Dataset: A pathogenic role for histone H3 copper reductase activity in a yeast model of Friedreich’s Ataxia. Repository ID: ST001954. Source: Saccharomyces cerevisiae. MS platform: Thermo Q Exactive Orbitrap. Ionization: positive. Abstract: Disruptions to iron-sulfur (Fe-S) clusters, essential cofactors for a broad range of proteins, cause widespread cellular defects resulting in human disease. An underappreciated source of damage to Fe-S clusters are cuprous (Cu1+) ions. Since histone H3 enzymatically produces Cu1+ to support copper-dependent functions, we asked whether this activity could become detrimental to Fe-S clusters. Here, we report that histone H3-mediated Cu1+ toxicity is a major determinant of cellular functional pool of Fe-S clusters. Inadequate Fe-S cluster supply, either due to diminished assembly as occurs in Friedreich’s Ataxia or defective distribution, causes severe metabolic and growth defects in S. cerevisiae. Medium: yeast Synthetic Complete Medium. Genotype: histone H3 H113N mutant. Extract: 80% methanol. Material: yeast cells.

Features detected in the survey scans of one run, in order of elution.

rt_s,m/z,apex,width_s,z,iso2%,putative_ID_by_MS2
423,74.0607,1.2e7,14,1,-,
423,318.1294,5.4e6,14,1,-,
423,227.1026,1.6e6,26,1,-,
426,178.0710,8.5e6,11,1,-,
426,666.1320,6.2e6,14,1,5,
426,120.0510,5.9e6,14,-,-,
426,174.0874,5.1e6,23,1,-,
426,120.1012,3.7e6,11,-,-,
426,120.0702,3.6e6,14,-,-,
426,120.0693,3.3e6,14,-,-,
426,121.0628,2.2e6,14,-,-,
426,120.0816,2.0e6,14,-,-,
426,120.0305,1.8e6,14,-,-,
429,349.1174,1.9e6,31,1,-,
432,82.0526,1.7e6,9,-,-,
434,90.0554,1.1e7,9,-,-,
434,156.0554,1.0e7,20,1,-,
434,156.0963,7.3e6,17,1,-,
434,156.0246,7.0e6,20,1,-,
434,156.0822,5.6e6,23,1,86,
434,156.1276,5.6e6,14,1,-,
434,368.0633,2.6e6,20,-,-,
434,156.0855,2.4e6,23,1,67,
434,156.1306,2.0e6,25,1,-,
437,156.0768,1.2e9,23,1,-,
437,258.1101,8.8e7,22,1,1,C8H21NO6P+
437,110.0716,4.9e7,23,1,-,C5H8N3+
437,311.1460,2.1e7,17,1,1,
437,157.0742,1.4e7,23,1,3,
440,156.0698,7.9e6,23,-,-,
440,156.0977,7.3e6,14,1,-,
440,156.0679,3.0e6,23,-,-,
440,156.0901,2.0e6,14,-,-,
440,156.0658,1.9e6,23,-,-,
440,156.0506,1.8e6,17,-,-,
443,142.0976,2.2e7,17,1,-,Histidinol; C6H11N3O [M+H]+
443,331.9886,2.5e6,214,-,-,
443,90.0460,2.0e6,8,-,-,
446,90.0555,1.7e8,11,1,-,
446,309.1290,2.7e6,23,1,-,
446,401.1640,1.7e6,28,1,-,
448,217.1295,6.3e7,17,1,-,
448,189.1234,1.3e7,20,1,-,
448,156.0537,3.9e6,14,-,-,
448,198.0973,3.4e6,25,1,-,
448,147.0549,3.1e6,8,-,-,
451,147.0954,1.3e7,20,1,-,
451,147.0661,2.1e6,28,-,-,
451,130.0658,1.8e6,11,-,-,
454,147.0700,1.2e7,17,-,-,
454,147.1242,1.0e7,19,1,-,
454,147.0586,7.0e6,11,-,-,
454,84.0450,6.6e6,11,1,-,
454,147.0682,3.9e6,25,-,-,
454,147.0885,2.7e6,22,-,-,
454,147.0859,2.6e6,22,-,-,
454,147.0647,2.3e6,22,-,-,
454,130.0892,1.8e6,14,-,-,
457,147.0764,1.6e9,22,1,1,Glutamine; C5H10N2O3 [M+H]+
457,293.1453,1.4e7,19,1,-,C10H21N4O6+
457,146.0815,5.1e6,28,-,-,
460,130.0500,2.5e8,19,1,1,
460,131.0533,1.5e7,22,1,-,
460,147.0562,1.3e7,19,-,-,
460,148.0735,1.2e7,22,1,-,
460,147.0715,9.8e6,14,-,-,
460,147.0813,7.1e6,22,-,-,
460,101.0714,5.0e6,22,1,-,
460,147.0843,3.8e6,22,-,-,
460,171.0764,3.7e6,25,1,-,C7H11N2O3+
460,147.0620,2.9e6,22,-,-,
463,147.0825,1.1e7,22,-,-,
463,147.0913,2.3e6,17,-,-,
463,129.0660,1.9e6,14,-,-,
463,358.1640,1.7e6,25,1,-,
463,130.0551,1.6e6,22,-,-,
465,147.0582,1.2e7,11,-,-,
465,147.0298,8.6e6,19,1,-,
465,293.1065,5.2e6,25,1,4,
465,244.1655,2.8e6,16,1,-,
465,147.0519,2.5e6,11,-,-,
465,130.0349,2.1e6,14,-,-,
465,147.0998,1.9e6,22,-,-,
468,348.0702,1.5e7,19,1,2,
468,304.1614,4.5e6,19,1,-,C11H22N5O5+
471,133.0609,1.0e8,17,1,1,
471,175.1078,3.6e7,17,1,-,
471,664.1164,3.5e7,17,1,6,
471,123.0555,5.0e6,14,1,-,
471,73.7901,1.8e6,11,-,-,
471,116.0346,1.6e6,19,-,-,
471,87.0559,1.6e6,14,-,-,
473,145.1337,1.3e7,14,1,-,
473,276.1554,4.7e6,14,1,-,
473,332.5618,3.1e6,11,2,-,
476,349.1174,1.6e6,20,1,-,
476,361.1828,1.5e6,14,-,-,
479,251.0697,1.7e8,14,1,4,
479,104.0711,1.6e7,14,1,2,
479,118.0866,4.6e6,17,1,-,C5H12NO2+
479,558.1536,4.5e6,14,1,-,
482,309.1377,1.3e8,17,1,4,
482,190.0711,3.8e7,11,1,-,
482,188.0741,1.7e7,17,1,-,C8H14NO2S+
482,219.0977,8.1e6,17,1,-,Gamma-Glutamylalanine; C8H14N2O5 [M+H]+
482,170.0635,3.2e6,17,1,91,
485,106.0503,6.8e7,17,1,1,C3H7NO3 [M+H]+
485,203.1139,5.7e6,14,1,-,
485,216.0633,1.9e6,17,-,-,
488,308.0908,4.0e8,22,1,4,
488,76.0400,4.5e6,17,-,-,
490,615.1749,3.8e7,17,1,10,
490,399.1444,6.5e6,19,1,-,S-adenosyl-L-methionine; C15H22N6O5S [M+H]+
490,308.0762,3.1e6,19,-,-,
490,179.0484,2.6e6,22,-,-,
490,922.2590,2.5e6,17,1,29,
490,308.0346,2.0e6,22,1,-,
490,308.1528,1.8e6,19,-,-,
493,148.0812,9.3e6,8,1,-,
493,104.1074,9.1e6,11,1,-,
493,84.0449,7.7e6,14,-,-,
493,483.1867,6.0e6,17,1,-,
493,131.0533,5.7e6,19,-,-,
493,139.0979,4.3e6,14,-,-,C6H11N4+
493,176.0948,1.7e6,19,-,-,
496,148.0683,3.2e6,22,-,-,
496,276.1666,2.9e6,19,1,-,
496,176.1297,2.1e6,16,-,-,
498,148.0604,1.5e9,14,1,1,
498,176.1030,2.8e8,19,1,1,
498,130.0500,9.7e7,16,1,1,
498,159.0764,5.4e7,16,1,1,
498,131.1180,3.3e7,11,-,-,
498,351.1984,4.1e6,16,1,-,C12H27N6O6+
498,177.1005,2.7e6,19,-,-,
498,113.0713,2.6e6,19,-,-,
498,425.0443,2.3e6,16,-,-,
501,102.0554,1.5e7,22,1,-,
501,148.1088,9.7e6,22,1,-,
501,149.0577,5.9e6,22,-,-,
501,184.0733,4.4e6,16,-,-,
501,148.0146,3.9e6,16,1,-,
501,114.0916,3.0e6,22,-,-,
501,148.0842,2.9e6,22,-,-,
501,148.0360,2.8e6,19,-,-,
501,148.0761,2.0e6,22,-,-,
501,176.0777,1.9e6,19,-,-,
501,148.0864,1.5e6,16,-,-,
501,249.1079,1.5e6,14,-,-,
501,148.0449,1.5e6,22,-,-,
504,148.0411,1.3e7,22,1,-,
504,148.0788,1.0e7,14,-,-,
504,148.0551,1.0e7,19,-,-,
504,148.0115,7.9e6,11,1,-,
504,145.1337,7.1e6,14,1,-,
504,148.1073,7.0e6,19,1,-,
504,248.1605,2.5e6,17,-,-,C10H22N3O4+
504,148.1114,1.7e6,8,-,-,
507,490.1768,5.3e6,14,1,5,
509,265.1559,3.9e6,17,-,-,
509,265.0629,3.9e6,23,-,-,
509,285.1190,2.3e6,20,1,-,
509,140.0820,2.0e6,31,-,-,
512,335.0637,5.2e6,12,1,-,
512,134.0286,2.8e6,9,-,-,
512,264.9935,2.8e6,49,-,-,
512,134.0851,2.1e6,9,-,-,
512,134.0031,2.1e6,12,-,-,
515,134.0449,3.2e8,14,1,1,C4H7NO4 [M+H]+
515,156.0768,3.8e7,23,-,-,
515,476.1612,1.1e7,12,-,-,
515,88.0399,7.1e6,14,-,-,
515,360.1499,5.1e6,17,1,-,
515,74.0243,1.5e6,14,-,-,
518,310.1131,1.1e7,15,1,-,
518,271.1034,3.2e6,15,-,-,
518,245.1133,2.5e6,17,-,-,
521,131.1181,1.2e8,17,1,-,
521,114.0917,1.4e7,14,1,-,C6H12NO+
521,132.1213,8.1e6,12,1,-,
521,276.1190,4.7e6,17,1,-,C10H18N3O6+
521,311.0907,4.3e6,14,1,-,
524,205.0820,7.7e6,14,1,-,Glutamylglycine; C7H12N2O5 [M+H]+
527,192.0326,3.2e6,20,1,-,
530,104.1074,3.0e6,9,-,-,
530,325.0429,2.3e6,14,-,-,
533,265.1230,1.5e7,12,1,-,
533,608.0888,1.4e7,14,1,6,
533,625.1155,8.5e6,14,1,7,
533,428.0367,5.0e6,15,1,-,
533,336.0475,2.8e6,15,-,-,
533,266.1260,2.0e6,20,-,-,
533,265.1348,2.0e6,26,1,-,
533,204.0867,1.9e6,15,-,-,
535,265.1264,9.3e6,26,1,-,
535,265.1599,8.2e6,26,1,4,
535,265.1306,3.7e6,23,1,-,
535,204.1345,3.5e6,14,1,-,
538,265.1117,1.2e9,29,1,4,C12H17N4OS+
538,122.0715,5.1e7,32,1,-,C6H8N3+
